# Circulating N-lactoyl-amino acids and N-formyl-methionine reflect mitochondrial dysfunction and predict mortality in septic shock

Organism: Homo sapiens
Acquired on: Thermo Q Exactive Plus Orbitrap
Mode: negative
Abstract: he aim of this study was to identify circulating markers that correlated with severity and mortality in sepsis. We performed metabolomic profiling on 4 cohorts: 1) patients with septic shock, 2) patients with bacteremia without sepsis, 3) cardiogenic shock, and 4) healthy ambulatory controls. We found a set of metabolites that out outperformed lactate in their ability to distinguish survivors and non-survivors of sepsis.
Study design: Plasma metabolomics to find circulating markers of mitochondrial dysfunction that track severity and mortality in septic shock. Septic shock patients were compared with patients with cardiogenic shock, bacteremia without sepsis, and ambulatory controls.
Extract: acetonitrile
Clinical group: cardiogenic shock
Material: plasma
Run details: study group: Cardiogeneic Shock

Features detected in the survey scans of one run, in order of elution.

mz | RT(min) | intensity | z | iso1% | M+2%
281.249 | 3.75 | 5.0e5 | 1 | 19 | -
144.067 | 3.75 | 4.6e5 | 1 | 10 | -
103.044 | 3.75 | 4.4e5 | - | - | -
158.082 | 3.75 | 4.3e5 | 1 | 14 | -
94.981 | 3.75 | 4.0e5 | - | - | -
279.233 | 3.75 | 3.8e5 | 1 | 18 | -
103.043 | 3.75 | 3.2e5 | - | - | -
139.017 | 3.75 | 3.1e5 | - | - | -
79.957 | 3.75 | 3.0e5 | - | - | -
147.066 | 3.75 | 3.0e5 | - | - | -
260.096 | 3.75 | 3.0e5 | - | - | -
144.030 | 3.75 | 2.9e5 | - | - | -
167.046 | 3.75 | 2.8e5 | - | - | -
72.993 | 3.75 | 2.6e5 | - | - | -
145.014 | 3.75 | 2.6e5 | - | - | -
175.025 | 3.75 | 2.3e5 | - | - | -
234.081 | 3.75 | 2.1e5 | - | - | -
186.114 | 3.75 | 2.0e5 | - | - | -
85.030 | 3.75 | 2.0e5 | - | - | -
126.031 | 3.75 | 1.8e5 | - | - | -
287.124 | 3.75 | 1.8e5 | - | - | -
127.015 | 3.75 | 1.8e5 | - | - | -
240.984 | 3.75 | 1.7e5 | - | - | -
574.095 | 3.75 | 1.6e5 | - | - | -
159.030 | 3.75 | 1.6e5 | - | - | -
167.066 | 3.75 | 1.5e5 | - | - | -
269.176 | 3.75 | 1.5e5 | - | - | -
125.991 | 3.75 | 1.4e5 | - | - | -
128.040 | 3.75 | 1.4e5 | - | - | -
132.055 | 3.75 | 1.4e5 | - | - | -
157.062 | 3.75 | 1.3e5 | - | - | -
357.083 | 3.75 | 1.3e5 | - | - | -
269.212 | 3.75 | 1.2e5 | - | - | -
91.051 | 3.75 | 1.1e5 | - | - | -
275.095 | 3.75 | 1.1e5 | - | - | -
188.093 | 3.75 | 1.1e5 | - | - | -
189.004 | 3.75 | 1.1e5 | - | - | -
303.233 | 3.75 | 1.0e5 | - | - | -
157.051 | 3.75 | 9.3e4 | - | - | -
90.011 | 3.75 | 9.2e4 | - | - | -
438.123 | 3.75 | 9.0e4 | - | - | -
185.082 | 3.75 | 9.0e4 | - | - | -
171.066 | 3.75 | 8.7e4 | - | - | -
310.660 | 3.75 | 8.3e4 | - | - | -
103.035 | 3.75 | 7.9e4 | - | - | -
838.005 | 3.75 | 7.4e4 | - | - | -
208.062 | 3.75 | 7.0e4 | - | - | -
141.031 | 3.75 | 6.2e4 | - | - | -
155.046 | 3.75 | 5.8e4 | - | - | -
99.045 | 3.75 | 5.7e4 | - | - | -
172.062 | 3.75 | 5.7e4 | - | - | -
126.020 | 3.75 | 5.5e4 | - | - | -
100.041 | 3.75 | 5.4e4 | - | - | -
146.046 | 3.75 | 5.3e4 | - | - | -
694.001 | 3.75 | 5.1e4 | - | - | -
135.031 | 3.75 | 5.0e4 | - | - | -
140.035 | 3.75 | 4.9e4 | - | - | -
124.040 | 3.75 | 4.8e4 | - | - | -
138.031 | 3.75 | 4.3e4 | - | - | -
154.026 | 3.75 | 4.3e4 | - | - | -
169.087 | 3.75 | 4.3e4 | - | - | -
84.029 | 3.75 | 4.2e4 | - | - | -
277.096 | 3.75 | 4.1e4 | - | - | -
139.051 | 3.75 | 4.1e4 | - | - | -
271.228 | 3.75 | 3.4e4 | - | - | -
115.040 | 3.77 | 7.6e5 | - | - | -
283.264 | 3.77 | 5.1e5 | 1 | 22 | -
195.033 | 3.77 | 4.9e5 | - | - | -
74.025 | 3.77 | 4.8e5 | - | - | -
207.014 | 3.77 | 4.1e5 | - | - | -
132.868 | 3.77 | 3.8e5 | - | - | -
113.024 | 3.77 | 2.5e5 | - | - | -
134.865 | 3.77 | 2.4e5 | - | - | -
249.061 | 3.77 | 1.9e5 | - | - | -
112.040 | 3.77 | 1.6e5 | - | - | -
479.229 | 3.77 | 1.5e5 | - | - | -
251.021 | 3.77 | 1.5e5 | - | - | -
284.991 | 3.77 | 1.4e5 | - | - | -
190.018 | 3.77 | 1.4e5 | - | - | -
262.014 | 3.77 | 1.3e5 | - | - | -
158.046 | 3.77 | 1.2e5 | - | - | -
143.071 | 3.77 | 1.1e5 | - | - | -
523.255 | 3.77 | 1.1e5 | - | - | -
210.033 | 3.77 | 1.0e5 | - | - | -
290.644 | 3.77 | 9.9e4 | - | - | -
125.900 | 3.77 | 9.3e4 | - | - | -
253.217 | 3.77 | 9.1e4 | - | - | -
122.025 | 3.77 | 8.3e4 | - | - | -
297.028 | 3.77 | 7.2e4 | - | - | -
123.020 | 3.77 | 6.8e4 | - | - | -
297.243 | 3.77 | 5.5e4 | - | - | -
143.046 | 3.77 | 4.6e4 | - | - | -
165.042 | 3.77 | 3.9e4 | - | - | -
241.218 | 3.77 | 3.9e4 | - | - | -
85.005 | 3.80 | 9.3e5 | - | - | -
100.004 | 3.80 | 3.6e5 | - | - | -
274.003 | 3.80 | 1.8e5 | - | - | -
230.997 | 3.80 | 1.7e5 | - | - | -
312.823 | 3.80 | 1.7e5 | - | - | -
93.035 | 3.80 | 1.4e5 | - | - | -
